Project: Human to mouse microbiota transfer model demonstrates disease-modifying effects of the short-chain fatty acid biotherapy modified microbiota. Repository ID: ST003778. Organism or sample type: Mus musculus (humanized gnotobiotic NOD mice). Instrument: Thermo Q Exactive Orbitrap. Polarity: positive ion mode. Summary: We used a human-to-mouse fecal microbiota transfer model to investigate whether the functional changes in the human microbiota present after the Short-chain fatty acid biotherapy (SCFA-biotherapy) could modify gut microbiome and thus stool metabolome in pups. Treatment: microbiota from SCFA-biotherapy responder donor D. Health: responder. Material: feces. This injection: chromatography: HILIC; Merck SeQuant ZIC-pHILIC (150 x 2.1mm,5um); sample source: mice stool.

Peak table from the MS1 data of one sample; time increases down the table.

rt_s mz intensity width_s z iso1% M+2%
905 268.1028 1.2e6 39 - - -
905 361.2089 1.1e6 11 - - -
905 332.1820 3.0e6 15 - - -
905 373.1727 2.2e6 21 - - -
905 142.0502 1.6e6 24 - - -
905 315.1664 1.4e6 16 - - -
905 242.0664 1.2e6 16 - - -
906 264.1084 3.5e6 15 - - -
906 85.0284 1.7e6 9 - - -
906 249.1084 1.6e6 29 - - -
907 288.1197 2.0e6 26 - - -
907 362.1923 1.3e6 17 - - -
908 416.2151 3.7e6 52 - - -
908 381.0802 3.1e6 17 - - -
908 285.1438 2.9e6 13 - - -
908 172.0608 1.4e6 16 - - -
909 476.1621 2.4e6 13 - - -
909 398.2045 2.0e6 20 - - -
909 435.1983 1.3e6 15 - - -
910 120.0657 5.5e6 21 - - -
910 243.1093 3.3e6 15 - - -
910 244.2024 2.0e6 21 - - -
910 311.1606 1.7e6 22 - - -
911 354.2027 3.7e6 15 - - -
911 342.1256 2.4e6 17 - - -
911 371.2293 1.9e6 16 - - -
911 343.1724 1.3e6 14 - - -
911 400.2087 1.2e6 31 - - -
912 241.0824 2.3e6 14 - - -
912 367.1124 1.2e6 21 - - -
913 296.1607 1.8e6 30 - - -
913 333.1652 1.6e6 19 - - -
913 135.0484 1.6e6 11 - - -
913 88.0394 1.2e6 18 - - -
914 376.1840 3.8e6 15 1 21 -
914 330.1400 2.3e6 38 - - -
915 173.0215 2.7e6 15 - - -
915 460.2033 2.3e6 13 - - -
915 254.1503 1.9e6 16 - - -
915 488.1997 1.2e6 21 - - -
915 530.2116 1.2e6 28 - - -
915 384.1501 1.1e6 46 - - -
915 334.1602 3.0e6 37 - - -
915 139.0556 1.5e6 15 - - -
916 245.1137 5.0e6 28 - - -
916 116.0344 2.1e6 11 - - -
916 359.1576 1.8e6 19 - - -
917 118.0700 5.7e6 5 - - -
917 174.0878 4.4e6 26 - - -
917 132.0771 1.8e6 14 - - -
917 313.1395 1.6e6 16 - - -
919 266.0877 5.4e6 18 - - -
919 118.1056 2.1e6 5 - - -
919 330.1752 1.5e6 15 - - -
919 336.0482 1.4e6 17 - - -
919 298.1499 1.2e6 15 - - -
920 118.0951 5.6e6 15 - - -
920 118.0790 4.0e6 17 - - -
920 220.0289 1.5e6 27 - - -
921 275.1360 2.9e6 15 - - -
921 119.0837 2.7e6 15 - - -
921 386.2042 1.5e6 15 - - -
922 232.0458 2.8e6 13 - - -
922 267.1275 1.5e6 24 - - -
923 97.9914 1.8e6 36 - - -
923 139.0685 1.4e6 15 - - -
924 219.0980 4.7e6 16 - - -
924 331.1487 1.7e6 26 - - -
924 315.1786 1.5e6 24 - - -
924 570.4233 1.4e6 12 - - -
924 344.2546 1.4e6 16 - - -
925 118.0711 3.7e6 5 - - -
925 130.1593 2.8e6 46 - - -
925 118.1198 2.4e6 12 - - -
925 466.1618 1.5e6 22 - - -
925 287.1363 3.2e6 13 - - -
925 289.1515 1.6e6 14 - - -
925 202.0829 1.3e6 13 - - -
926 226.0384 1.6e6 15 - - -
926 373.1603 1.4e6 12 - - -
927 128.0180 3.9e6 17 - - -
927 251.0370 2.7e6 12 - - -
927 122.0813 2.5e6 22 - - -
927 127.0256 2.0e6 15 - - -
927 309.1663 1.4e6 12 - - -
927 447.2093 1.4e6 22 - - -
929 302.0993 3.2e6 18 1 18 12
929 143.0488 2.4e6 17 - - -
929 319.1262 1.3e6 20 - - -
930 148.0042 4.3e6 17 - - -
930 415.1466 3.7e6 15 1 27 -
930 212.1217 2.8e6 15 - - -
930 206.0665 2.7e6 15 - - -
930 260.0541 2.7e6 15 - - -
930 224.0671 1.6e6 13 - - -
930 198.0531 1.3e6 13 - - -
930 263.1241 1.2e6 20 - - -
931 345.1644 4.1e6 15 1 32 16
931 248.0592 2.8e6 18 - - -
931 346.0098 1.7e6 39 - - -
931 238.0456 1.6e6 13 - - -
931 342.1403 1.5e6 27 - - -
931 227.1142 1.5e6 13 - - -
931 254.0695 1.2e6 11 - - -
932 128.0708 4.6e6 27 - - -
932 277.1227 3.3e6 23 - - -
932 318.1298 3.1e6 18 - - -
932 310.1765 2.6e6 21 - - -
932 383.1165 2.5e6 12 - - -
932 129.0549 2.1e6 18 - - -
932 332.1580 1.6e6 13 - - -
932 273.1202 1.5e6 18 - - -
932 280.1395 1.4e6 21 - - -
932 326.1714 1.4e6 24 - - -
932 287.1233 1.2e6 15 - - -
932 316.1255 1.1e6 15 - - -
933 403.1348 4.3e6 27 - - -
933 205.1189 2.5e6 16 - - -
933 327.1553 1.6e6 23 - - -
933 283.1410 1.4e6 15 - - -
933 245.1501 1.2e6 16 - - -
934 330.1189 1.8e6 18 - - -
934 162.0875 1.6e6 15 - - -
934 270.1453 1.5e6 18 - - -
934 400.2083 1.3e6 13 - - -
934 248.1609 1.2e6 14 - - -
934 110.0602 1.1e6 24 - - -
935 285.1445 2.9e6 13 - - -
935 291.1549 2.6e6 33 - - -
935 322.1330 1.9e6 15 - - -
935 406.2191 1.9e6 15 - - -
935 272.1600 1.3e6 20 - - -
935 380.1824 1.2e6 13 - - -
935 238.0926 1.2e6 29 - - -
936 333.1782 1.3e6 20 - - -
936 452.2151 1.4e6 15 - - -
937 288.1193 3.9e6 16 1 14 -
937 184.0281 2.2e6 16 - - -
938 150.0765 6.0e6 16 - - -
938 252.1083 3.1e6 23 - - -
938 257.1249 2.0e6 12 - - -
938 318.1663 1.8e6 14 - - -
938 274.0918 1.3e6 19 - - -
938 299.1603 1.2e6 17 - - -
938 305.1708 1.2e6 24 - - -
939 330.2029 4.4e6 13 1 19 -
939 386.6593 2.2e6 26 - - -
939 187.0719 1.7e6 13 - - -
939 418.2300 1.1e6 12 - - -
940 198.0404 1.3e6 16 - - -
941 231.0981 3.3e6 14 - - -
941 246.1089 2.8e6 17 - - -
941 241.1187 2.0e6 18 - - -
941 316.1872 1.9e6 17 - - -
941 305.1341 1.2e6 16 - - -
941 331.1637 1.2e6 18 - - -
942 264.6192 2.2e6 14 2 30 -
942 195.0295 2.2e6 13 - - -
942 152.0570 1.6e6 13 - - -
943 269.1864 3.5e6 38 - - -
943 332.1095 1.2e6 16 - - -
944 348.0708 5.6e6 15 - - -
944 445.1932 3.1e6 72 - - -
945 262.1404 5.2e6 16 - - -
945 324.1295 3.0e6 16 - - -
945 235.0929 1.3e6 16 - - -
946 296.0983 4.9e6 17 - - -
946 360.1762 2.7e6 17 1 28 -
946 117.0548 2.0e6 15 - - -
947 290.0878 1.5e6 28 - - -
948 342.1661 2.3e6 20 - - -
949 317.1459 1.9e6 16 - - -
949 458.2259 1.6e6 33 - - -
950 168.0789 3.8e6 61 - - -
950 389.1189 2.1e6 17 - - -
951 198.0856 3.2e6 15 - - -
952 242.1252 2.1e6 15 - - -
952 344.1572 1.3e6 19 - - -
953 298.1040 3.0e6 25 1 15 -
953 367.1141 2.8e6 17 1 20 -
953 113.0711 1.6e6 14 - - -
954 311.1606 5.5e6 16 - - -
954 321.0661 3.2e6 15 - - -
954 244.1661 2.8e6 53 - - -
954 641.1245 2.0e6 17 1 31 -
954 372.1870 2.0e6 23 - - -
954 359.1205 1.1e6 17 - - -
955 324.1921 2.4e6 13 1 24 -
955 193.1635 1.6e6 17 - - -
956 127.0687 5.4e6 14 - - -
956 370.1734 2.9e6 18 - - -
956 296.1611 2.4e6 14 - - -
956 392.1303 1.8e6 21 - - -
956 472.2084 1.5e6 34 - - -
956 114.1028 1.4e6 13 - - -
956 432.1266 1.3e6 14 - - -
956 233.1248 1.3e6 14 - - -
956 303.1188 1.2e6 27 - - -
957 323.1454 5.9e6 35 1 17 -
957 330.1188 2.2e6 15 - - -
957 225.1239 1.4e6 17 - - -
957 429.2465 1.2e6 19 - - -
957 246.1566 4.4e6 27 - - -
957 209.1402 2.7e6 15 - - -
957 272.1727 1.5e6 55 - - -
958 332.1568 3.2e6 16 1 19 -
960 278.1868 1.9e6 28 - - -
961 261.1563 3.4e6 15 1 15 -
961 390.1998 1.2e6 35 - - -
962 260.1359 2.9e6 16 - - -
962 267.1348 1.3e6 16 - - -
963 218.1505 6.4e6 18 1 9 -
963 492.1929 3.5e6 40 - - -
963 289.1516 2.2e6 16 - - -
963 358.2106 1.6e6 19 - - -
964 343.1737 1.7e6 18 - - -
965 310.1767 3.4e6 19 1 16 -
965 260.0769 1.2e6 23 - - -
966 288.0938 6.3e6 208 - - -
966 233.1502 6.0e6 15 1 12 -
966 257.1503 4.6e6 22 1 12 -
966 365.1059 4.1e6 51 - - -
966 427.2450 2.4e6 22 1 36 -
966 248.1609 1.1e6 15 - - -
967 319.1620 4.2e6 19 1 18 -
967 375.1759 3.7e6 17 - - -
967 266.1868 3.1e6 28 - - -
967 228.0621 2.0e6 14 - - -
967 271.1288 2.0e6 14 - - -
967 513.1225 1.4e6 28 - - -
967 270.1453 1.2e6 17 - - -
967 307.0963 1.2e6 15 - - -
967 205.1018 1.2e6 18 - - -
967 329.0980 1.2e6 17 - - -
969 391.1832 1.4e6 32 - - -
969 242.0666 1.4e6 18 - - -
969 291.1546 2.6e6 18 - - -
971 351.1766 2.7e6 42 - - -
971 261.1447 2.4e6 13 - - -
972 329.1717 5.5e6 16 1 20 -
972 361.1545 2.3e6 44 - - -
974 407.2295 4.3e6 19 - - -
974 98.0602 2.3e6 14 - - -
974 376.1838 1.6e6 62 1 25 -
974 192.1390 1.2e6 43 - - -
976 334.1612 3.7e6 25 - - -
977 304.1875 3.1e6 15 - - -
978 172.0722 2.2e6 19 - - -
978 382.0834 2.0e6 32 - - -
979 197.0985 1.1e6 20 - - -
981 505.2642 1.2e6 14 - - -
982 264.0719 3.9e6 15 1 13 -
982 325.1608 3.1e6 24 1 19 -
983 285.1568 1.5e6 20 - - -
983 372.1148 1.3e6 39 - - -
983 271.1409 3.8e6 18 - - -
983 205.1188 1.5e6 12 - - -
984 278.0875 2.1e6 25 - - -
985 363.1171 1.2e6 21 - - -
986 262.1401 4.8e6 14 - - -
986 267.1346 1.6e6 15 - - -
986 421.2447 1.5e6 19 1 26 -
986 317.1466 1.1e6 25 - - -
988 261.0487 1.4e6 14 - - -
989 262.0498 1.4e6 13 - - -
990 277.1513 1.2e6 15 - - -
991 329.0983 4.3e6 14 1 16 -
991 404.2148 2.9e6 30 - - -
991 377.1542 1.8e6 16 - - -
991 219.0982 1.5e6 14 - - -
992 301.1166 1.7e6 21 - - -
993 292.1028 1.9e6 17 - - -
994 230.6117 1.3e6 15 2 28 -
995 305.1466 1.9e6 18 - - -
995 218.0430 1.2e6 30 - - -
996 531.2680 2.0e6 31 - - -
996 253.1187 1.7e6 15 - - -
996 246.1089 1.7e6 15 - - -
996 204.1346 1.4e6 17 - - -
996 296.1972 1.4e6 32 - - -
997 148.0971 5.8e6 53 - - -
1001 329.1569 6.2e6 21 1 16 -
1001 367.2059 1.8e6 28 - - -
1003 393.2137 3.9e6 17 1 23 -
1003 344.1816 1.4e6 19 - - -
1004 250.1485 2.1e6 13 1 16 -
1004 527.1595 1.3e6 46 - - -
1004 544.1368 1.2e6 40 - - -
1005 132.1022 3.4e6 28 - - -
1006 162.0765 3.2e6 91 - - -
1006 217.1300 1.2e6 20 - - -
1006 287.1010 2.6e6 25 - - -
1007 160.9018 1.9e6 61 - - -
1007 272.6587 1.7e6 29 - - -
1007 307.2496 1.6e6 55 - - -
1007 633.2732 1.2e6 16 - - -
1008 205.1190 2.4e6 22 - - -
1009 146.1655 2.6e6 98 - - -
1009 94.9297 2.1e6 48 - - -
1009 310.1766 2.1e6 13 1 17 -
1009 202.6335 1.7e6 14 - - -
1010 257.0903 5.6e6 15 - - -
1010 247.1051 2.3e6 14 - - -
1011 543.1333 6.2e6 38 - - -
1011 403.2555 2.0e6 14 1 31 -
1012 176.8758 2.0e6 43 - - -
1012 449.2073 1.4e6 18 - - -
1013 285.0964 2.5e6 13 - - -
1013 347.2292 2.2e6 16 1 22 -
1013 258.1447 1.8e6 11 - - -
1013 304.1165 1.2e6 23 - - -
1014 523.2070 2.4e6 41 1 29 -
1014 191.1396 1.3e6 18 - - -
1014 289.0672 1.2e6 20 - - -
1016 232.1410 3.5e6 17 - - -
1017 448.2045 6.4e6 22 - - -
1017 198.1607 2.3e6 25 - - -
1017 309.0869 1.5e6 17 - - -
1018 277.1037 2.0e6 14 1 15 -
1018 437.2403 1.9e6 18 1 26 -
1019 273.1572 1.3e6 18 - - -
1020 250.0514 5.0e6 73 1 10 -
1020 190.1192 1.5e6 14 - - -
1021 227.1144 2.1e6 17 - - -
1021 218.1254 1.6e6 15 - - -
1021 386.1783 1.5e6 23 1 30 -
1021 491.3001 1.5e6 72 1 45 -
1022 326.0496 2.7e6 100 - - -
1022 279.1557 2.0e6 25 - - -
1022 584.1593 1.7e6 28 - - -
1023 265.1300 5.7e6 21 - - -
1023 399.2246 5.3e6 17 1 23 -
1024 302.1714 2.5e6 28 - - -
1024 233.1506 2.1e6 15 - - -
1024 675.1742 1.4e6 42 - - -
1024 204.1348 1.3e6 19 - - -
1025 654.2458 3.3e6 46 - - -
1025 449.2402 2.6e6 28 1 28 -
1026 452.2251 2.4e6 19 - - -
1027 357.1176 5.2e6 16 1 15 11
1027 287.1429 1.4e6 37 - - -
1027 837.2275 1.3e6 26 - - -
1027 362.1681 1.2e6 26 - - -
1028 257.1503 2.6e6 34 - - -
1028 516.2050 1.5e6 18 - - -
1029 684.2560 5.7e6 32 - - -
1029 817.3023 1.4e6 32 - - -
1030 374.1197 2.2e6 17 1 20 -
1030 705.1851 2.1e6 32 1 28 19
1030 347.1675 1.9e6 16 - - -
1031 685.2588 1.6e6 32 - - -
1031 279.6872 1.3e6 29 - - -
1032 293.1713 3.0e6 16 1 14 -
1034 335.1569 1.8e6 17 1 17 -
1034 402.1629 1.3e6 16 - - -
1035 222.1089 3.0e6 16 - - -
1035 391.1831 1.8e6 18 - - -
1036 816.2986 4.3e6 32 - - -
1036 979.3551 1.6e6 28 - - -
1037 146.1543 2.7e6 25 1 10 -
1037 387.1624 1.8e6 21 - - -
1038 281.1862 1.9e6 39 - - -
1039 279.0269 1.6e6 15 - - -
1040 278.0875 1.4e6 18 - - -
1040 209.1396 1.3e6 11 - - -
1041 344.1567 3.3e6 17 - - -
1041 258.0976 2.9e6 15 1 12 -
1041 347.1226 2.1e6 22 - - -
1041 847.3117 1.3e6 30 - - -
1041 277.1756 2.3e6 32 1 15 -
1041 176.1033 1.9e6 15 - - -
1042 463.2040 1.3e6 56 1 40 -
1042 228.0508 1.3e6 13 - - -
1043 846.3087 3.8e6 27 - - -
1044 978.3520 3.3e6 27 - - -
1045 1140.4059 1.4e6 28 - - -
1046 255.1706 5.1e6 63 - - -
1046 400.2078 2.7e6 17 1 23 -
1046 198.1131 1.6e6 55 - - -
1046 178.1078 1.6e6 39 - - -
1049 357.1656 4.2e6 24 - - -
1049 422.1706 4.0e6 25 - - -
1049 386.1933 1.8e6 11 1 25 -
1050 330.0936 4.3e6 16 - - -
1051 383.1236 2.5e6 16 1 13 -
1052 299.1720 3.6e6 24 - - -
1052 160.0972 3.1e6 39 - - -
1053 346.1764 2.0e6 31 - - -
1053 660.2460 2.9e6 19 2 61 -
1054 1008.3627 2.5e6 26 1 40 -
1054 181.1340 1.7e6 43 - - -
1054 200.0559 1.3e6 21 - - -
1054 199.1141 1.3e6 15 - - -
1055 726.2668 2.1e6 16 - - -
1059 390.1998 2.0e6 24 - - -
1059 430.2195 1.2e6 15 - - -
1060 243.0745 2.4e6 13 - - -
1061 291.1552 4.0e6 35 - - -
1061 404.2149 2.6e6 26 - - -
1063 741.2718 2.8e6 25 2 63 -
